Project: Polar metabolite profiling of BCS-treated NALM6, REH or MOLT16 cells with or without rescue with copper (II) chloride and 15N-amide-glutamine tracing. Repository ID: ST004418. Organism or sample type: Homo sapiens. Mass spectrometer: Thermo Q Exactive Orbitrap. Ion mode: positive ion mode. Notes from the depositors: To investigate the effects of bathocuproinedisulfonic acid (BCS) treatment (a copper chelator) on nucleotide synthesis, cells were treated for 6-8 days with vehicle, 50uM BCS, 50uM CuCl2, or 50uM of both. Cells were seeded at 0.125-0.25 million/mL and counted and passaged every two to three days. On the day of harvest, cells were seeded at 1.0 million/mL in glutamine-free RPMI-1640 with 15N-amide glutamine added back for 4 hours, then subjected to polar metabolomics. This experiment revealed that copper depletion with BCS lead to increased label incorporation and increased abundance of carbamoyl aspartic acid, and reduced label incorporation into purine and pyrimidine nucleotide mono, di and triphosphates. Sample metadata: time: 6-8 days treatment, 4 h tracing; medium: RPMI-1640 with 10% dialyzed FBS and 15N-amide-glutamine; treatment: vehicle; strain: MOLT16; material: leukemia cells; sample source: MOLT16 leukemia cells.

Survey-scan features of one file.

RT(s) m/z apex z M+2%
311 308.096 9.5e4 - -
313 378.074 1.5e5 - -
313 156.085 9.2e4 - -
314 174.096 8.3e5 - -
314 90.220 1.4e5 - -
314 316.101 1.1e5 - -
314 269.076 9.4e4 - -
316 232.081 7.8e5 1 -
316 697.015 1.1e5 - -
316 403.118 9.9e4 - -
316 122.006 8.7e4 - -
316 414.232 8.5e4 - -
316 211.169 8.0e4 - -
317 124.039 1.5e5 - -
317 178.123 1.0e5 - -
317 353.004 9.1e4 - -
317 164.082 8.6e4 - -
318 120.066 9.8e5 - -
318 351.009 6.3e5 - -
318 286.091 1.8e5 - -
318 413.951 1.7e5 - -
320 101.071 8.6e5 - -
320 97.076 8.0e5 - -
320 87.092 7.2e5 - -
320 98.071 4.8e5 - -
320 137.082 4.2e5 - -
320 111.092 3.6e5 - -
320 168.113 3.0e5 - -
320 170.093 2.6e5 - -
320 127.087 2.3e5 - -
320 182.093 1.5e5 - -
320 168.077 8.8e4 - -
320 102.091 8.0e4 - -
321 85.076 8.6e5 - -
321 122.072 8.1e5 - -
321 113.071 7.5e5 - -
321 119.086 5.3e5 - -
321 166.098 4.6e5 - -
321 154.098 4.2e5 - -
321 136.087 4.2e5 - -
321 151.098 4.2e5 - -
321 155.093 3.6e5 - -
321 95.060 3.4e5 - -
321 117.066 2.3e5 - -
321 152.082 2.0e5 - -
321 116.082 1.7e5 - -
321 103.087 1.6e5 - -
321 164.093 1.2e5 - -
323 181.108 7.5e5 - -
323 138.103 7.3e5 - -
323 197.103 7.2e5 - -
323 138.066 7.2e5 - -
323 99.068 6.6e5 - -
323 135.079 4.6e5 - -
323 165.114 3.6e5 - -
323 139.098 2.9e5 - -
323 126.066 2.7e5 - -
323 108.044 1.9e5 - -
323 142.098 1.4e5 - -
323 128.082 1.2e5 - -
323 237.163 1.1e5 - -
324 255.043 6.7e5 - -
324 175.090 1.0e5 - -
324 200.176 8.2e4 - -
326 126.103 3.6e5 - -
326 84.056 3.3e5 - -
326 74.060 3.2e5 - -
326 153.114 2.9e5 - -
326 97.040 1.5e5 - -
326 138.091 1.1e5 - -
327 814.970 3.1e5 - -
327 205.086 1.0e5 - -
329 247.092 6.0e5 1 -
329 810.052 3.2e5 - -
329 267.097 1.6e5 - -
329 430.000 1.4e5 - -
329 259.081 9.5e4 - -
330 211.071 7.5e5 - -
330 103.500 4.0e5 - -
330 229.081 2.8e5 - -
330 188.056 1.8e5 - -
330 560.044 1.3e5 - -
330 90.330 1.0e5 - -
331 396.978 3.3e5 - -
333 90.108 7.9e5 - -
333 130.159 6.0e5 - -
333 414.042 5.8e5 - -
333 418.008 4.2e5 - -
333 414.984 2.6e5 - -
333 442.036 2.1e5 - -
333 415.972 1.9e5 - -
333 315.118 1.5e5 - -
333 315.174 1.2e5 - -
333 237.196 1.1e5 - -
333 151.087 1.1e5 - -
334 285.107 4.3e5 - -
334 797.619 9.0e4 - -
336 413.959 3.5e5 - -
336 212.075 9.7e4 - -
337 413.967 7.0e5 - -
337 417.996 4.7e5 - -
337 380.963 3.5e5 - -
337 350.985 2.0e5 - -
337 194.091 8.5e4 - -
337 185.056 8.2e4 - -
339 101.071 3.6e5 - -
339 413.780 1.4e5 - -
339 163.072 1.4e5 - -
339 266.088 1.2e5 - -
339 403.304 9.3e4 - -
340 86.060 2.4e5 - -
340 204.123 2.0e5 - -
340 292.113 1.3e5 - -
340 398.009 1.3e5 - -
340 308.096 8.9e4 - -
340 286.110 8.5e4 - -
342 276.070 6.3e5 - -
342 379.971 6.1e5 - -
342 146.981 6.0e5 - -
342 810.006 4.7e5 - -
342 869.938 1.9e5 1 -
342 164.056 1.1e5 - -
342 272.076 8.9e4 - -
342 362.155 8.8e4 - -
343 157.050 1.3e5 - -
343 228.232 1.2e5 - -
343 698.019 1.1e5 - -
343 233.085 9.3e4 - -
344 286.055 3.2e5 - -
344 667.009 1.8e5 - -
346 129.056 1.4e5 - -
346 112.051 1.1e5 - -
346 493.980 1.1e5 - -
346 240.050 9.5e4 - -
346 418.945 9.3e4 - -
346 246.060 8.6e4 - -
346 197.092 8.1e4 - -
347 353.115 6.6e5 1 -
347 158.118 3.5e5 - -
347 127.050 2.3e5 - -
347 286.091 1.7e5 - -
347 338.341 1.7e5 - -
347 241.082 1.2e5 - -
347 288.070 1.1e5 - -
347 103.955 1.0e5 - -
347 258.060 9.2e4 - -
347 185.056 8.9e4 - -
347 301.038 7.9e4 - -
349 528.075 9.6e5 1 10
349 535.092 4.9e5 1 -
349 431.092 4.7e5 1 -
349 697.016 3.7e5 - -
349 398.975 3.7e5 - -
349 382.999 2.6e5 - -
349 132.107 2.5e5 - -
349 343.112 2.4e5 - -
349 288.090 2.3e5 - -
349 306.081 2.2e5 - -
349 361.123 2.2e5 - -
349 132.096 1.9e5 - -
349 345.085 1.8e5 - -
349 178.050 1.4e5 - -
349 526.022 1.3e5 - -
349 332.097 1.3e5 - -
349 199.984 1.2e5 - -
349 362.972 1.1e5 - -
349 340.113 1.1e5 - -
349 369.090 9.3e4 - -
349 214.180 9.3e4 - -
349 202.181 8.9e4 - -
349 203.062 8.9e4 - -
349 178.159 8.8e4 - -
349 283.078 8.6e4 - -
349 193.159 8.2e4 - -
350 271.038 1.0e6 - -
350 491.983 6.4e5 1 -
350 304.065 4.1e5 - -
350 285.071 3.3e5 - -
350 171.077 2.5e5 - -
350 113.071 2.4e5 - -
350 132.106 1.9e5 - -
350 320.998 1.3e5 - -
350 139.050 1.3e5 - -
350 122.006 1.1e5 - -
350 217.097 9.8e4 - -
350 281.139 9.5e4 - -
350 297.133 9.4e4 - -
350 477.950 8.8e4 - -
350 392.090 8.3e4 - -
350 395.994 8.3e4 - -
352 319.019 8.3e5 - -
352 138.116 8.0e5 - -
352 346.977 2.1e5 - -
352 830.904 2.0e5 1 -
352 173.129 2.0e5 - -
352 350.001 1.9e5 - -
352 91.107 1.4e5 - -
352 369.000 1.4e5 - -
352 459.070 1.2e5 - -
352 733.000 1.2e5 - -
